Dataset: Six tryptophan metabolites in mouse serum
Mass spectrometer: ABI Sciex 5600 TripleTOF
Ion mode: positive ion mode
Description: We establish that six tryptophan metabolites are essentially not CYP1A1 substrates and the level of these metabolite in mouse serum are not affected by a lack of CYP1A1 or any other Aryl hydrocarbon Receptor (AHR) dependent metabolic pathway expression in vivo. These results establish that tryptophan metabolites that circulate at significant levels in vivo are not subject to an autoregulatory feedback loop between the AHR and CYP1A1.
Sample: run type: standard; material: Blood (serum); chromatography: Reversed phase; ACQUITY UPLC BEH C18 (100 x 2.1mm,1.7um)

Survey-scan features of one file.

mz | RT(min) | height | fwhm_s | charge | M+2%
790.670 | 18.04 | 5.9e2 | 26 | - | -
627.533 | 18.04 | 5.4e2 | 65 | - | -
383.327 | 18.04 | 4.5e2 | 44 | - | -
863.511 | 18.09 | 7.5e2 | 21 | - | -
839.066 | 18.09 | 7.3e2 | 41 | - | -
910.517 | 18.09 | 7.1e2 | 21 | - | -
782.672 | 18.09 | 6.3e2 | 23 | - | -
798.089 | 18.09 | 6.1e2 | 26 | - | -
371.319 | 18.09 | 4.7e2 | 21 | - | -
687.406 | 18.09 | 4.3e2 | 23 | - | -
783.059 | 18.13 | 7.6e2 | 47 | - | -
772.077 | 18.13 | 7.3e2 | 34 | - | -
807.633 | 18.13 | 5.3e2 | 13 | - | -
926.717 | 18.13 | 4.4e2 | 21 | - | -
802.544 | 18.13 | 4.3e2 | 34 | 2 | -
331.284 | 18.17 | 7.0e2 | 8 | - | -
780.068 | 18.17 | 6.7e2 | 16 | - | -
627.529 | 18.17 | 4.7e2 | 16 | - | -
158.961 | 18.17 | 4.3e2 | 13 | - | -
909.508 | 18.22 | 8.2e2 | 23 | - | -
687.548 | 18.22 | 5.6e2 | 10 | - | -
378.322 | 18.22 | 4.9e2 | 49 | - | -
758.563 | 18.26 | 7.8e2 | 23 | - | -
434.298 | 18.26 | 7.5e2 | 39 | - | -
749.587 | 18.26 | 7.3e2 | 28 | - | -
915.530 | 18.26 | 6.0e2 | 18 | - | -
423.262 | 18.26 | 5.6e2 | 67 | - | -
877.518 | 18.26 | 4.1e2 | 21 | - | -
85.940 | 18.26 | 3.9e2 | 73 | - | -
100.956 | 18.26 | 3.4e2 | 52 | - | -
804.574 | 18.30 | 7.4e2 | 52 | 2 | -
502.377 | 18.30 | 7.3e2 | 31 | - | -
540.443 | 18.30 | 6.8e2 | 31 | - | -
115.963 | 18.30 | 6.6e2 | 26 | - | -
243.883 | 18.30 | 6.0e2 | 67 | - | -
643.524 | 18.30 | 5.0e2 | 65 | - | -
195.101 | 18.30 | 4.7e2 | 67 | - | -
369.299 | 18.35 | 7.1e2 | 28 | - | -
867.529 | 18.35 | 6.7e2 | 36 | - | -
913.508 | 18.35 | 6.1e2 | 18 | - | -
